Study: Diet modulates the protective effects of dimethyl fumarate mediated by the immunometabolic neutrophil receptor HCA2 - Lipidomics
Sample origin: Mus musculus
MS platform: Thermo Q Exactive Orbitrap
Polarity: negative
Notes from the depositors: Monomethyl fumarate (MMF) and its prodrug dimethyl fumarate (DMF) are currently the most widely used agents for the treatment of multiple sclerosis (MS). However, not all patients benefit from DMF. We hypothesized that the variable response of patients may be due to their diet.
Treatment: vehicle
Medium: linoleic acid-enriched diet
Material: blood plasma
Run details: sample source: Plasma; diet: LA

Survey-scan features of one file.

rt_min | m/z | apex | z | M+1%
17.65 | 442.896 | 6.0e4 | - | -
17.65 | 469.915 | 5.7e4 | - | -
17.65 | 562.901 | 5.6e4 | - | -
17.65 | 558.890 | 5.5e4 | - | -
17.65 | 405.191 | 5.4e4 | - | -
17.65 | 311.202 | 5.4e4 | - | -
17.65 | 514.896 | 5.0e4 | - | -
17.65 | 1213.769 | 4.9e4 | - | -
17.65 | 604.874 | 4.9e4 | - | -
17.65 | 650.872 | 4.7e4 | - | -
17.65 | 398.952 | 4.4e4 | - | -
17.65 | 535.931 | 4.1e4 | - | -
17.65 | 536.886 | 4.0e4 | - | -
17.65 | 984.794 | 4.0e4 | - | -
17.65 | 330.965 | 3.9e4 | - | -
17.65 | 880.646 | 3.9e4 | - | -
17.65 | 519.152 | 3.9e4 | - | -
17.69 | 986.763 | 7.9e5 | 1 | 69
17.69 | 745.618 | 3.3e5 | 1 | 55
17.69 | 1054.747 | 1.7e5 | 1 | 72
17.69 | 678.644 | 1.4e5 | 1 | 45
17.69 | 900.712 | 1.4e5 | 1 | 64
17.69 | 592.887 | 1.0e5 | - | -
17.69 | 1190.722 | 9.9e4 | 1 | 52
17.69 | 1258.710 | 8.8e4 | 1 | 60
17.69 | 1326.698 | 6.6e4 | 1 | 70
17.69 | 512.880 | 6.3e4 | - | -
17.69 | 1394.689 | 5.6e4 | - | -
17.69 | 1173.804 | 4.7e4 | - | -
17.69 | 477.470 | 4.6e4 | - | -
17.69 | 672.862 | 4.6e4 | - | -
17.69 | 1060.775 | 4.5e4 | - | -
17.69 | 568.842 | 4.0e4 | - | -
17.74 | 1048.765 | 9.5e4 | 1 | 64
17.74 | 834.647 | 5.2e4 | - | -
17.74 | 1080.768 | 4.2e4 | - | -
17.74 | 1058.596 | 4.0e4 | - | -
17.79 | 786.643 | 4.0e5 | 1 | 48
17.79 | 982.799 | 1.6e5 | 1 | 64
17.79 | 1149.802 | 1.4e5 | 1 | 70
17.79 | 854.631 | 1.0e5 | 1 | 59
17.79 | 990.608 | 5.2e4 | 1 | 51
17.82 | 636.634 | 5.3e5 | 1 | 44
17.82 | 699.630 | 2.3e5 | 1 | 42
17.82 | 672.611 | 2.2e5 | 1 | 47
17.82 | 720.656 | 1.1e5 | 1 | 53
17.82 | 652.629 | 8.1e4 | - | -
17.82 | 1038.864 | 5.7e4 | 1 | 82
17.82 | 922.621 | 5.3e4 | 1 | 59
17.82 | 674.649 | 5.0e4 | - | -
17.86 | 1008.814 | 5.6e4 | 1 | 86
17.86 | 936.749 | 5.6e4 | 1 | 57
17.89 | 782.611 | 4.6e4 | - | -
17.91 | 736.686 | 4.2e4 | - | -
17.94 | 874.694 | 2.4e5 | 1 | 53
17.94 | 743.655 | 7.1e4 | - | -
17.94 | 942.684 | 4.2e4 | 1 | 65
17.94 | 1024.766 | 4.1e4 | - | -
17.97 | 680.659 | 3.3e5 | 1 | 49
17.97 | 726.665 | 3.1e5 | 1 | 45
17.97 | 793.555 | 1.9e5 | 1 | 48
17.97 | 716.635 | 1.1e5 | 1 | 47
17.97 | 783.526 | 1.0e5 | 1 | 49
17.97 | 836.657 | 8.9e4 | 1 | 49
17.97 | 904.880 | 6.0e4 | - | -
17.97 | 1044.835 | 4.8e4 | - | -
17.97 | 1040.856 | 4.2e4 | 1 | 38
18.02 | 808.615 | 5.9e5 | 1 | 54
18.02 | 738.664 | 5.2e5 | 1 | 56
18.02 | 708.653 | 2.5e5 | 1 | 49
18.02 | 810.537 | 2.4e5 | 1 | 46
18.02 | 762.625 | 2.4e5 | 1 | 57
18.02 | 776.544 | 2.1e5 | 1 | 51
18.02 | 942.814 | 1.9e5 | 1 | 74
18.02 | 1344.274 | 1.9e5 | 1 | 104
18.02 | 1334.246 | 1.8e5 | 1 | 80
18.02 | 730.557 | 1.1e5 | 1 | 56
18.02 | 776.576 | 9.8e4 | 1 | 58
18.02 | 728.558 | 9.2e4 | 1 | 41
18.02 | 771.664 | 7.4e4 | 1 | 54
18.02 | 392.390 | 6.1e4 | - | -
18.02 | 954.755 | 5.3e4 | 1 | 63
18.02 | 924.709 | 5.2e4 | 1 | 91
18.06 | 1004.772 | 1.9e5 | 1 | 63
18.06 | 1072.758 | 6.1e4 | 1 | 60
18.06 | 838.670 | 4.1e4 | - | -
18.09 | 884.723 | 2.3e5 | 1 | 53
18.09 | 838.717 | 7.1e4 | 1 | 47
18.09 | 952.710 | 4.4e4 | 1 | 49
18.12 | 887.727 | 1.8e5 | 1 | 54
18.12 | 1030.789 | 8.2e4 | 1 | 63
18.12 | 758.611 | 6.2e4 | 1 | 53
18.12 | 976.775 | 4.7e4 | 1 | 68
18.12 | 955.715 | 4.3e4 | 1 | 64
18.17 | 890.691 | 1.3e5 | 1 | 55
18.20 | 980.775 | 9.2e4 | 1 | 57
18.24 | 916.707 | 3.1e5 | 1 | 55
18.24 | 984.695 | 5.9e4 | 1 | 61
18.27 | 1012.779 | 5.3e5 | 1 | 65
18.27 | 1080.766 | 1.1e5 | 1 | 67
18.27 | 1193.805 | 6.1e4 | 1 | 68
18.27 | 1148.752 | 5.4e4 | 1 | 79
18.27 | 1216.736 | 4.5e4 | 1 | 69
18.31 | 1284.722 | 4.1e4 | 1 | 56
18.34 | 1011.769 | 9.6e4 | - | -
18.34 | 1106.782 | 4.3e4 | 1 | 58
18.37 | 650.649 | 9.3e5 | 1 | 49
18.37 | 686.626 | 5.5e5 | 1 | 46
18.37 | 713.645 | 5.1e5 | 1 | 52
18.37 | 868.745 | 1.6e5 | 1 | 57
18.37 | 1038.794 | 1.5e5 | 1 | 72
18.37 | 810.633 | 1.2e5 | 1 | 54
18.37 | 666.644 | 7.9e4 | 1 | 45
18.37 | 792.713 | 6.1e4 | 1 | 55
18.37 | 764.642 | 5.0e4 | - | -
18.37 | 778.561 | 4.5e4 | - | -
18.37 | 885.735 | 4.0e4 | - | -
18.39 | 794.626 | 3.1e5 | 1 | 61
18.39 | 740.682 | 1.6e5 | 1 | 56
18.39 | 1026.828 | 4.0e4 | 1 | 95
18.50 | 1011.819 | 2.0e5 | 1 | 64
18.50 | 694.675 | 1.3e5 | 1 | 51
18.50 | 1151.821 | 1.1e5 | 1 | 74
18.50 | 985.801 | 8.3e4 | 1 | 98
18.50 | 730.653 | 4.9e4 | 1 | 51
18.50 | 1079.807 | 4.5e4 | 1 | 77
18.53 | 662.649 | 6.0e5 | 1 | 45
18.53 | 698.626 | 3.9e5 | 1 | 47
18.53 | 725.645 | 3.7e5 | 1 | 49
18.53 | 1056.766 | 2.3e5 | 1 | 66
18.53 | 938.764 | 1.7e5 | 1 | 64
18.53 | 1124.753 | 1.2e5 | 1 | 61
18.53 | 1192.741 | 1.1e5 | 1 | 58
18.53 | 1260.726 | 7.7e4 | 1 | 75
18.53 | 1328.713 | 6.6e4 | 1 | 75
18.53 | 1396.702 | 6.0e4 | 1 | 75
18.53 | 752.682 | 4.8e4 | - | -
18.53 | 1464.688 | 4.5e4 | 1 | 79
18.53 | 722.671 | 4.0e4 | - | -
18.53 | 1532.678 | 4.0e4 | 1 | 66
18.58 | 1014.793 | 3.6e5 | 1 | 67
18.58 | 964.778 | 1.8e5 | 1 | 65
18.58 | 1082.777 | 8.0e4 | 1 | 68
18.58 | 822.633 | 5.9e4 | 1 | 69
18.58 | 812.658 | 5.9e4 | - | -
18.58 | 1026.778 | 4.2e4 | 1 | 70
18.58 | 1150.764 | 4.1e4 | - | -
18.58 | 794.728 | 3.9e4 | - | -
18.60 | 844.744 | 5.6e4 | 1 | 72
18.60 | 870.760 | 5.3e4 | - | -
18.63 | 1000.814 | 6.8e4 | 1 | 36
18.66 | 1010.835 | 2.1e5 | - | -
18.70 | 361.164 | 7.1e5 | 1 | 19
18.70 | 466.940 | 1.8e5 | - | -
18.70 | 293.177 | 1.6e5 | 1 | 18
18.70 | 315.042 | 8.0e4 | - | -
18.70 | 548.944 | 7.6e4 | - | -
18.70 | 679.569 | 6.5e4 | - | -
18.70 | 582.883 | 6.1e4 | - | -
18.70 | 743.601 | 6.0e4 | 1 | 48
18.70 | 480.955 | 4.9e4 | - | -
18.70 | 398.952 | 4.9e4 | - | -
18.70 | 966.784 | 4.6e4 | - | -
18.70 | 940.773 | 4.4e4 | 1 | 56
18.70 | 536.885 | 4.0e4 | - | -
18.70 | 330.964 | 3.9e4 | - | -
18.74 | 452.924 | 4.7e5 | 1 | 9
18.74 | 378.154 | 1.6e5 | 1 | 26
18.74 | 814.673 | 1.1e5 | 1 | 50
18.74 | 991.796 | 1.1e5 | - | -
18.74 | 524.899 | 7.5e4 | - | -
18.74 | 603.919 | 7.0e4 | - | -
18.74 | 604.873 | 5.3e4 | - | -
18.74 | 882.661 | 4.0e4 | - | -
18.74 | 522.916 | 4.0e4 | - | -
18.76 | 510.883 | 2.3e5 | - | -
18.76 | 384.936 | 2.2e5 | 1 | 8
18.76 | 316.948 | 2.2e5 | - | -
18.76 | 632.927 | 1.5e5 | - | -
18.76 | 564.938 | 1.4e5 | - | -
18.76 | 512.880 | 7.2e4 | - | -
18.76 | 562.900 | 7.2e4 | - | -
18.76 | 442.895 | 6.4e4 | - | -
18.76 | 590.904 | 6.2e4 | - | -
18.76 | 626.878 | 5.8e4 | - | -
18.76 | 535.931 | 5.3e4 | - | -
18.76 | 469.914 | 5.2e4 | - | -
18.76 | 514.895 | 5.2e4 | - | -
18.76 | 672.861 | 4.9e4 | - | -
18.76 | 558.889 | 4.3e4 | - | -
18.76 | 568.842 | 3.9e4 | - | -
18.81 | 741.867 | 9.4e4 | - | -
18.81 | 762.853 | 5.5e4 | - | -
18.81 | 694.865 | 5.2e4 | - | -
18.81 | 830.841 | 4.3e4 | - | -
18.85 | 1032.810 | 4.9e4 | 1 | 96
18.85 | 982.791 | 3.9e4 | - | -
18.89 | 680.661 | 1.2e5 | - | -
18.89 | 710.672 | 8.7e4 | 1 | 49
18.89 | 981.418 | 4.4e4 | - | -
